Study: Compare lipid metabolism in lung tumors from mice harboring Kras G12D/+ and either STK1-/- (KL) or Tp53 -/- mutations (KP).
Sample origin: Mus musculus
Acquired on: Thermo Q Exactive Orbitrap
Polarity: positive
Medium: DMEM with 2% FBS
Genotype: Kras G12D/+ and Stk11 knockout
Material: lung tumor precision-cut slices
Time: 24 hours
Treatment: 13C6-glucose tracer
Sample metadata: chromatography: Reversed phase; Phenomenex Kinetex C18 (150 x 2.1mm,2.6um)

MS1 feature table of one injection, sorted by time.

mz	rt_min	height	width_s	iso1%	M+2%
777.620	13.04	6.6e6	7	-	-
915.668	13.04	2.1e6	5	-	-
925.726	13.05	6.0e6	12	75	25
973.796	13.05	2.3e6	10	-	-
758.222	13.06	4.8e6	5	70	47
819.649	13.06	4.3e6	10	-	-
821.652	13.06	2.8e6	9	36	-
646.581	13.06	2.2e6	5	-	-
651.598	13.06	2.1e6	5	36	-
793.594	13.06	1.6e6	17	-	-
706.565	13.06	1.4e6	4	-	-
979.853	13.06	1.1e6	18	-	-
776.617	13.06	1.2e7	7	-	-
798.638	13.06	9.6e6	12	50	-
848.653	13.06	4.2e6	10	77	-
647.584	13.06	3.4e6	5	67	89
779.627	13.06	3.2e6	7	-	-
928.834	13.06	3.1e6	16	-	-
645.578	13.06	3.1e6	5	-	-
924.793	13.06	3.0e6	18	-	-
643.571	13.06	2.8e6	5	64	-
658.481	13.06	2.7e6	4	41	-
778.623	13.06	2.3e6	6	-	-
740.523	13.06	1.5e6	13	-	-
840.575	13.06	1.2e6	17	-	-
790.560	13.07	4.5e6	23	-	-
694.598	13.07	3.4e6	6	50	-
689.645	13.07	3.0e6	5	40	-
958.862	13.07	1.5e6	18	-	-
748.586	13.07	1.3e6	10	-	-
597.486	13.07	1.3e6	4	-	-
830.684	13.07	1.1e6	7	-	-
704.559	13.08	1.2e7	6	37	-
592.530	13.08	8.2e6	5	51	11
804.591	13.08	3.7e6	6	-	-
655.470	13.08	3.2e6	4	52	-
756.592	13.08	3.0e6	7	50	-
703.575	13.08	2.6e6	23	-	-
756.553	13.08	2.3e6	20	57	-
868.662	13.08	1.9e6	5	-	-
709.548	13.08	1.8e6	5	-	-
878.685	13.08	1.5e6	4	-	-
557.493	13.08	1.2e6	5	-	-
754.636	13.08	1.2e6	9	-	-
780.627	13.09	3.8e6	6	35	-
926.818	13.09	2.7e6	21	-	-
1048.759	13.09	1.7e6	5	84	-
540.498	13.10	8.2e6	5	-	-
692.522	13.10	3.4e6	6	42	-
697.608	13.10	2.3e6	7	-	-
650.523	13.10	2.1e6	6	-	-
699.553	13.10	1.9e6	6	-	-
829.680	13.10	1.7e6	8	-	-
758.647	13.10	1.5e6	5	50	-
677.572	13.10	1.4e6	5	-	-
740.591	13.10	1.3e6	8	-	-
823.640	13.11	8.2e6	10	-	-
667.530	13.11	7.8e6	6	41	11
666.580	13.11	7.8e6	5	43	-
798.602	13.11	5.6e6	9	-	-
572.526	13.11	5.5e6	5	43	-
783.600	13.11	2.5e6	4	-	-
652.529	13.11	2.4e6	6	-	-
702.563	13.11	1.5e6	4	-	-
869.664	13.11	1.2e6	9	-	-
621.577	13.12	6.4e6	6	56	-
670.540	13.12	4.9e6	6	46	-
592.561	13.12	4.3e6	6	43	-
620.574	13.12	3.0e6	5	-	-
948.736	13.12	2.9e6	5	63	-
596.524	13.13	1.4e7	6	36	7
625.591	13.13	9.5e6	6	-	-
623.584	13.13	8.0e6	6	-	-
642.546	13.13	6.8e6	6	47	-
624.588	13.13	5.5e6	5	-	-
649.519	13.13	3.9e6	5	-	-
619.571	13.13	3.8e6	5	-	-
689.512	13.13	3.7e6	5	54	-
739.588	13.13	3.3e6	7	-	-
541.501	13.13	3.1e6	6	-	-
618.567	13.13	2.4e6	6	-	-
634.481	13.13	2.2e6	4	43	-
584.535	13.13	1.9e6	5	53	-
844.663	13.13	1.7e6	9	86	-
653.533	13.13	1.6e6	3	-	-
590.554	13.13	7.2e6	5	35	-
588.548	13.13	5.2e6	5	53	-
586.541	13.13	3.9e6	6	-	-
1122.775	13.13	3.8e6	6	72	33
629.605	13.13	3.2e6	6	-	-
631.470	13.13	3.0e6	6	46	-
533.493	13.13	2.6e6	4	-	-
706.576	13.13	2.6e6	6	45	-
587.545	13.13	2.5e6	3	-	-
764.676	13.13	2.1e6	10	75	-
582.527	13.13	1.9e6	5	-	-
583.530	13.13	1.5e6	3	-	-
680.582	13.13	1.4e6	4	-	-
803.636	13.14	4.8e6	9	-	-
594.568	13.14	2.5e6	5	-	-
